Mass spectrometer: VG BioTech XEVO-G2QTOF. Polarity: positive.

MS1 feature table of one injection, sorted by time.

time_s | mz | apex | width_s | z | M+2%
741 | 367.185 | 3.4e2 | 14 | - | -
741 | 231.096 | 2.5e2 | 13 | - | -
741 | 354.410 | 1.9e2 | 3 | - | -
741 | 363.159 | 1.7e2 | 6 | - | -
741 | 129.111 | 1.3e2 | 9 | - | -
741 | 565.147 | 1.2e2 | 2 | - | -
742 | 200.163 | 1.6e2 | 4 | - | -
742 | 337.206 | 1.3e2 | 5 | - | -
743 | 353.203 | 2.3e2 | 5 | - | -
743 | 281.294 | 1.3e2 | 4 | - | -
744 | 366.374 | 3.5e2 | 5 | - | -
744 | 369.204 | 1.6e2 | 6 | - | -
744 | 559.108 | 3.8e2 | 5 | - | -
744 | 537.166 | 3.3e2 | 6 | - | -
744 | 705.135 | 1.4e2 | 10 | - | -
746 | 111.019 | 3.3e2 | 8 | - | -
746 | 235.180 | 2.9e2 | 9 | - | -
746 | 146.978 | 2.6e2 | 8 | - | -
746 | 202.181 | 2.2e2 | 8 | - | -
746 | 182.192 | 2.1e2 | 8 | - | -
746 | 273.164 | 1.5e2 | 5 | - | -
746 | 538.160 | 1.5e2 | 5 | - | -
746 | 279.229 | 1.2e2 | 7 | - | -
746 | 569.377 | 1.9e2 | 4 | - | -
746 | 100.075 | 1.8e2 | 15 | - | -
746 | 191.961 | 1.3e2 | 5 | - | -
747 | 225.160 | 2.3e2 | 6 | - | -
747 | 170.095 | 2.1e2 | 10 | - | -
748 | 233.079 | 2.7e2 | 5 | - | -
748 | 525.238 | 2.0e2 | 3 | - | -
748 | 354.405 | 1.8e2 | 6 | - | -
748 | 538.167 | 1.6e2 | 3 | - | -
748 | 336.206 | 1.2e2 | 10 | - | -
748 | 399.197 | 1.7e2 | 3 | - | -
748 | 178.951 | 1.2e2 | 5 | - | -
749 | 340.359 | 3.3e2 | 3 | - | -
749 | 143.127 | 1.4e2 | 10 | - | -
749 | 240.162 | 2.6e2 | 8 | - | -
749 | 341.357 | 1.3e2 | 4 | - | -
749 | 565.141 | 1.2e2 | 2 | - | -
750 | 139.915 | 1.2e2 | 12 | - | -
750 | 351.199 | 3.7e2 | 2 | - | -
750 | 558.116 | 1.7e2 | 5 | - | -
750 | 429.244 | 1.7e2 | 9 | - | -
750 | 182.187 | 1.4e2 | 12 | - | -
750 | 340.371 | 1.2e2 | 3 | - | -
750 | 399.185 | 2.2e2 | 7 | - | -
750 | 338.341 | 2.1e2 | 8 | - | -
751 | 102.074 | 1.6e2 | 13 | - | -
751 | 363.154 | 2.2e2 | 5 | - | -
751 | 381.169 | 1.9e2 | 17 | - | -
752 | 353.215 | 1.9e2 | 6 | - | -
752 | 235.177 | 1.8e2 | 4 | - | -
752 | 379.151 | 1.6e2 | 9 | - | -
752 | 194.949 | 1.3e2 | 6 | - | -
752 | 198.149 | 1.3e2 | 3 | - | -
752 | 413.173 | 3.2e2 | 5 | - | -
752 | 354.413 | 2.2e2 | 5 | - | -
752 | 189.962 | 1.6e2 | 12 | - | -
752 | 277.107 | 1.5e2 | 7 | - | -
753 | 337.207 | 2.4e2 | 6 | - | -
755 | 525.227 | 3.0e2 | 7 | - | -
755 | 363.163 | 1.9e2 | 7 | - | -
755 | 207.158 | 1.7e2 | 7 | - | -
755 | 129.067 | 1.6e2 | 5 | - | -
755 | 122.923 | 1.6e2 | 6 | - | -
755 | 142.098 | 1.5e2 | 5 | - | -
755 | 275.123 | 1.3e2 | 7 | - | -
755 | 136.019 | 2.2e2 | 6 | - | -
755 | 333.169 | 1.4e2 | 5 | - | -
756 | 200.165 | 2.8e2 | 5 | - | -
756 | 111.090 | 2.0e2 | 9 | - | -
756 | 103.955 | 1.5e2 | 4 | - | -
756 | 241.164 | 1.2e2 | 6 | - | -
756 | 352.200 | 1.2e2 | 5 | - | -
757 | 525.231 | 3.3e2 | 2 | - | -
757 | 363.152 | 2.6e2 | 2 | - | -
757 | 353.201 | 1.3e2 | 6 | - | -
758 | 367.195 | 1.8e2 | 17 | - | -
758 | 202.172 | 1.5e2 | 4 | - | -
758 | 103.132 | 1.4e2 | 7 | - | -
758 | 336.199 | 1.3e2 | 4 | - | -
759 | 240.153 | 2.6e2 | 3 | - | -
759 | 202.182 | 2.6e2 | 7 | - | -
759 | 429.234 | 1.7e2 | 5 | - | -
760 | 367.185 | 3.7e2 | 3 | - | -
760 | 231.102 | 2.6e2 | 11 | - | -
760 | 187.125 | 1.9e2 | 4 | - | -
760 | 170.097 | 1.7e2 | 9 | - | -
760 | 465.335 | 1.5e2 | 6 | - | -
760 | 275.129 | 1.3e2 | 6 | - | -
761 | 526.233 | 1.8e2 | 5 | - | -
761 | 347.182 | 1.6e2 | 7 | - | -
761 | 207.160 | 1.2e2 | 6 | - | -
761 | 231.094 | 2.0e2 | 7 | - | -
763 | 279.092 | 1.9e2 | 6 | - | -
763 | 191.962 | 1.8e2 | 9 | - | -
763 | 136.024 | 1.2e2 | 6 | - | -
764 | 351.191 | 3.6e2 | 6 | - | -
764 | 158.117 | 3.5e2 | 11 | - | -
